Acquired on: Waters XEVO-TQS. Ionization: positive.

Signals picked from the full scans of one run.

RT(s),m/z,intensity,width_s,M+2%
167,268.770,3.4e7,6,-
167,268.578,3.3e7,6,-
167,268.706,3.1e7,6,-
167,269.218,2.6e7,6,-
167,269.346,1.3e7,7,-
168,267.873,1.3e8,8,-
168,267.681,1.3e8,8,-
168,267.425,1.3e8,7,-
168,267.361,6.2e7,6,-
168,136.023,4.8e7,5,-
168,135.959,4.7e7,5,-
168,136.087,4.5e7,6,-
168,135.895,4.3e7,6,-
168,136.151,4.3e7,5,-
168,135.767,4.2e7,6,-
168,135.831,4.2e7,6,-
168,268.513,4.0e7,7,-
168,135.639,4.0e7,6,-
168,135.703,3.9e7,6,-
168,135.511,3.7e7,6,-
168,135.575,3.6e7,6,-
168,268.962,3.4e7,6,-
168,136.215,3.1e7,6,-
168,269.090,2.9e7,7,-
168,135.447,2.8e7,6,-
168,268.641,2.8e7,6,-
168,136.279,2.2e7,6,-
168,135.383,1.5e7,6,-
168,136.343,1.5e7,6,-
169,267.617,1.3e8,8,-
169,267.553,1.3e8,8,-
169,267.489,1.3e8,8,-
169,268.257,1.3e8,8,-
169,268.129,1.3e8,8,-
169,268.321,1.1e8,7,-
169,268.833,3.4e7,7,-
169,269.026,2.9e7,7,-
169,269.154,2.6e7,7,-
169,269.282,1.8e7,7,-
274,165.721,1.5e7,5,-
274,165.913,1.5e7,6,-
274,165.529,1.3e7,6,-
275,165.849,1.5e7,8,-
275,166.041,1.5e7,5,-
275,165.593,1.4e7,9,-
275,165.657,1.3e7,6,-
291,191.387,2.5e7,163,-
321,316.133,3.3e7,6,-
321,316.005,2.8e7,6,-
322,315.877,3.2e7,6,-
322,315.941,2.9e7,6,-
322,316.069,2.9e7,6,-
322,316.197,2.8e7,6,-
322,315.813,2.8e7,6,-
322,316.261,2.8e7,6,-
322,315.749,2.6e7,6,-
322,315.685,2.5e7,6,-
322,315.621,2.3e7,6,-
322,316.325,2.2e7,6,-
322,315.557,2.1e7,6,-
322,316.389,1.7e7,6,-
322,315.493,1.4e7,6,-
322,316.453,1.3e7,5,-
333,475.954,1.4e7,8,-
333,476.146,1.3e7,8,-
334,475.890,1.4e7,9,-
334,476.018,1.3e7,10,-
334,476.210,1.3e7,9,-
334,476.274,1.3e7,10,-
335,476.082,1.5e7,10,-
341,180.570,1.6e7,268,-
348,519.926,2.0e7,6,-
348,519.990,1.8e7,7,-
348,520.054,1.6e7,8,-
348,520.310,1.5e7,8,-
348,520.374,1.5e7,5,-
348,519.798,1.5e7,7,-
348,519.862,1.5e7,8,-
348,520.182,1.4e7,7,-
349,520.118,1.6e7,7,-
349,520.246,1.6e7,7,-
349,519.734,1.5e7,7,-
349,519.670,1.3e7,6,-
349,110.869,1.3e7,138,-
357,164.569,1.3e7,278,-
360,563.961,1.4e7,7,-
361,564.089,2.0e7,7,-
361,564.153,1.9e7,6,-
361,563.769,1.5e7,6,-
361,564.217,1.5e7,7,-
361,563.897,1.5e7,7,-
361,564.025,1.5e7,7,-
361,563.641,1.4e7,6,-
361,564.281,1.4e7,7,-
361,563.833,1.4e7,7,-
372,608.381,1.4e7,5,-
372,180.506,1.3e7,257,-
373,608.189,1.8e7,6,-
373,607.869,1.6e7,6,-
373,607.933,1.6e7,6,-
373,608.125,1.6e7,6,-
373,607.805,1.5e7,6,-
373,608.061,1.5e7,6,-
373,608.253,1.4e7,6,-
373,607.997,1.4e7,6,-
373,607.613,1.3e7,5,-
373,607.741,1.3e7,6,-
373,608.317,1.3e7,6,-
380,180.634,1.6e7,280,-
383,652.352,1.3e7,5,-
384,651.904,1.6e7,5,-
384,652.160,1.5e7,5,-
384,651.840,1.4e7,5,-
384,652.224,1.4e7,6,-
384,652.032,1.4e7,5,-
384,651.968,1.3e7,5,-
384,652.096,1.3e7,6,-
386,181.146,1.6e7,264,-
390,181.082,1.5e7,274,-
390,577.978,1.3e7,5,-
395,453.744,2.0e7,9,-
395,453.872,1.8e7,8,-
396,453.104,7.6e7,8,-
396,452.976,7.2e7,8,-
396,453.040,7.2e7,8,-
396,452.912,7.0e7,8,-
396,453.168,6.9e7,8,-
396,452.848,6.8e7,8,-
396,452.784,6.6e7,8,-
396,453.232,6.5e7,8,-
396,452.720,6.2e7,8,-
396,453.296,5.9e7,8,-
396,453.360,5.7e7,8,-
396,452.656,5.4e7,8,-
396,453.424,4.5e7,8,-
396,452.592,4.1e7,8,-
396,453.488,3.6e7,8,-
396,453.552,3.0e7,8,-
396,453.616,3.0e7,7,-
396,453.680,2.5e7,7,-
396,452.528,2.5e7,8,-
396,454.000,2.3e7,7,-
396,453.808,2.3e7,8,-
396,454.128,2.2e7,7,-
396,454.192,2.0e7,7,-
396,453.936,1.9e7,8,-
396,454.256,1.9e7,8,-
396,454.064,1.8e7,7,-
396,454.320,1.6e7,8,-
396,454.384,1.5e7,7,-
400,622.142,1.4e7,4,-
400,621.886,1.4e7,5,-
400,622.270,1.3e7,5,-
400,622.014,1.3e7,5,-
400,622.078,1.3e7,5,-
410,665.921,1.5e7,5,-
410,665.985,1.5e7,5,-
410,666.177,1.5e7,4,-
410,666.113,1.4e7,5,-
410,666.049,1.3e7,6,-
419,181.915,1.4e7,29,-
421,182.043,1.6e7,30,-
422,181.979,1.6e7,28,-
422,182.235,1.5e7,29,-
423,181.851,1.5e7,29,-
424,182.299,1.4e7,29,-
425,181.723,1.4e7,24,-
425,181.787,1.4e7,27,-
425,181.659,1.3e7,30,-
428,182.171,1.6e7,29,-
429,182.107,1.7e7,27,-
429,181.595,1.4e7,26,-
430,182.363,1.3e7,27,-
473,225.950,2.4e7,7,-
473,226.078,2.2e7,7,-
473,225.822,1.8e7,8,-
473,226.270,1.7e7,8,-
473,225.758,1.7e7,8,-
473,225.694,1.7e7,8,-
473,225.630,1.7e7,10,-
473,226.334,1.6e7,10,-
473,225.566,1.5e7,7,-
473,226.398,1.3e7,8,-
474,226.142,2.1e7,8,-
474,226.206,2.0e7,8,-
474,225.886,1.9e7,9,-
475,148.440,3.5e7,47,-
475,226.014,2.3e7,7,-
475,180.826,1.6e7,278,-
477,313.061,2.0e7,28,-
477,312.549,1.6e7,24,-
479,148.888,5.1e7,47,-
479,148.568,4.5e7,47,-
479,148.696,4.4e7,46,-
479,90.963,1.8e7,29,-
479,90.771,1.6e7,33,-
479,90.835,1.6e7,31,-
480,148.760,5.9e7,35,-
480,148.952,5.3e7,46,-
480,148.632,5.1e7,50,-
480,148.504,4.2e7,45,-
480,312.933,2.4e7,24,-
480,312.997,2.1e7,25,-
480,313.253,1.7e7,23,-
481,313.125,1.9e7,24,-
481,90.899,1.8e7,24,-
481,91.091,1.7e7,29,-
482,312.741,1.9e7,25,-
482,91.027,1.7e7,33,-
482,90.707,1.6e7,29,-
482,90.515,1.4e7,24,-
483,312.677,1.8e7,23,-
483,90.643,1.7e7,30,-
483,91.155,1.6e7,29,-
483,90.579,1.5e7,28,-
484,312.869,1.9e7,30,-
484,91.219,1.3e7,28,-
484,312.485,1.3e7,22,-
484,313.317,1.3e7,29,-
485,148.376,3.0e7,50,-
485,312.805,1.9e7,28,-
485,313.189,1.7e7,27,-
485,312.613,1.6e7,28,-
486,148.824,5.2e7,35,-
486,149.080,4.6e7,34,-
486,149.144,4.3e7,46,-
486,149.208,3.4e7,34,-
486,149.272,2.3e7,36,-
487,149.016,5.0e7,34,-
487,149.336,1.5e7,42,-
501,404.652,1.3e8,133,-
505,399.916,4.5e7,24,-
505,400.556,1.9e7,30,-
505,382.955,1.9e7,27,-
505,382.699,1.5e7,30,-
505,382.635,1.5e7,24,-
506,287.651,4.6e7,25,-
506,382.763,1.9e7,26,-
506,383.019,1.9e7,30,-
506,383.275,1.9e7,24,-
506,383.211,1.8e7,28,-
506,355.816,1.6e7,35,-
506,289.187,1.5e7,22,-
506,356.073,1.4e7,40,-
506,382.571,1.3e7,22,-
507,288.099,6.7e7,24,-
507,287.971,6.4e7,26,-
507,288.227,6.0e7,25,-
507,288.291,5.7e7,26,-
507,285.795,1.4e7,13,-
507,285.731,1.3e7,24,-
508,287.907,6.2e7,26,-
508,287.843,5.6e7,25,-
508,288.355,5.2e7,26,-
508,288.483,3.4e7,25,-
508,400.492,2.7e7,23,-
508,288.547,2.4e7,23,-
508,288.611,2.2e7,30,-
508,400.684,1.9e7,38,-
508,288.739,1.5e7,20,-
508,278.946,1.4e7,44,-
508,288.675,1.4e7,25,-
508,355.880,1.4e7,38,-
508,289.123,1.4e7,20,-
508,355.945,1.4e7,57,-
508,288.867,1.3e7,21,-
508,356.201,1.3e7,43,-
509,399.980,4.6e7,26,-
509,400.044,4.6e7,24,-
509,399.788,4.3e7,24,-
509,400.236,4.1e7,26,-
509,399.596,3.0e7,25,-
509,399.532,2.2e7,26,-
509,382.827,1.7e7,27,-
509,401.324,1.5e7,43,-
509,288.995,1.4e7,21,-
509,356.137,1.3e7,33,-
510,404.652,1.3e8,133,-
510,358.633,5.2e7,82,-
510,400.108,5.1e7,23,-
510,359.017,5.0e7,81,-
510,288.419,4.9e7,25,-
510,400.172,4.4e7,26,-
510,399.852,4.3e7,24,-
510,287.587,3.9e7,19,-
510,399.660,3.7e7,26,-
510,399.724,3.7e7,27,-
510,400.428,2.8e7,24,-
510,382.891,1.9e7,28,-
510,288.931,1.6e7,26,-
510,287.523,1.5e7,20,-
510,288.803,1.4e7,19,-
510,383.339,1.4e7,23,-
510,355.688,1.3e7,26,-
511,287.779,6.3e7,25,-
511,288.163,6.0e7,25,-
511,287.715,5.0e7,25,-
511,400.300,4.1e7,26,-
511,400.364,3.5e7,27,-
511,383.083,1.9e7,28,-
511,401.388,1.5e7,27,-
511,383.403,1.3e7,23,-
512,288.035,6.2e7,25,-
512,356.008,1.5e7,34,-
512,289.251,1.3e7,21,-
513,289.059,1.5e7,23,-
515,383.147,2.1e7,24,-
517,463.729,1.3e7,6,-
518,398.572,1.6e7,12,-
519,405.420,1.3e8,123,-
519,399.084,2.2e7,16,-
519,398.892,2.1e7,14,-
519,398.828,2.0e7,16,-
519,398.636,2.0e7,15,-
519,399.212,2.0e7,16,-
519,399.148,1.9e7,17,-
519,398.764,1.9e7,15,-
519,398.956,1.9e7,17,-
519,399.020,1.9e7,20,-
519,398.700,1.9e7,16,-
519,399.276,1.7e7,16,-
519,398.508,1.6e7,7,-
519,399.340,1.5e7,11,-
519,787.851,1.4e7,10,-
519,787.787,1.3e7,6,-
520,788.171,1.4e7,7,-
520,788.235,1.3e7,9,-
521,787.979,1.6e7,9,-
521,228.958,1.4e7,68,-
521,787.915,1.4e7,10,-
521,788.107,1.3e7,9,-
522,360.873,3.7e7,75,-
522,361.257,1.6e7,79,-
522,788.043,1.5e7,10,-
522,361.321,1.4e7,67,-
523,358.249,2.8e7,81,-
524,404.588,1.3e8,112,-
524,358.825,5.1e7,83,-
524,358.953,5.1e7,78,-
524,359.273,2.3e7,73,-
524,173.146,1.3e7,56,-
525,387.051,1.3e8,96,-
525,358.569,5.0e7,81,-
525,359.529,1.8e7,81,-
527,285.539,2.3e7,51,-
527,285.603,2.1e7,68,-
527,285.923,1.8e7,43,-
527,286.115,1.8e7,62,-
527,285.667,1.8e7,51,-
527,286.179,1.7e7,41,-
527,285.987,1.7e7,48,-
527,286.307,1.6e7,23,-
528,404.588,1.3e8,112,-
528,405.868,1.3e8,68,-
528,406.381,1.0e8,70,-
528,406.445,9.0e7,68,-
528,406.701,4.5e7,75,-
528,406.829,4.4e7,64,-
528,407.661,1.5e7,5,-
528,285.731,1.5e7,32,-
528,268.770,1.4e7,8,-
529,387.051,1.3e8,96,-
529,464.177,1.6e7,29,-
530,386.859,1.3e8,90,-
530,386.923,1.3e8,96,-
530,387.179,1.3e8,92,-
530,269.026,1.3e7,9,-
531,285.859,1.7e7,47,-
531,285.795,1.6e7,25,-
531,463.729,1.4e7,15,-
531,268.962,1.3e7,10,-
531,172.890,1.3e7,48,-
532,386.987,1.3e8,92,-
532,387.115,1.3e8,96,-
532,404.588,1.3e8,112,-
532,405.484,1.3e8,103,-
532,387.563,8.4e7,67,-
532,388.011,6.6e7,66,-
532,388.075,6.4e7,69,-
532,388.395,4.6e7,67,-
532,388.459,3.8e7,71,-
532,359.785,2.7e7,79,-
532,389.419,1.4e7,31,-
532,362.473,1.4e7,68,-
532,172.826,1.3e7,32,-
533,387.243,1.3e8,86,-
533,286.051,1.8e7,64,-
533,388.907,1.8e7,81,-
533,286.243,1.7e7,42,-
533,391.979,1.5e7,71,-
533,391.787,1.4e7,33,-
534,284.579,2.4e7,67,-
535,331.047,2.9e7,65,-
535,330.982,2.9e7,70,-
535,330.919,2.5e7,85,-
535,330.790,2.4e7,75,-
535,330.727,2.4e7,68,-
535,331.174,2.4e7,71,-
535,331.239,2.3e7,68,-
535,330.598,2.2e7,60,-
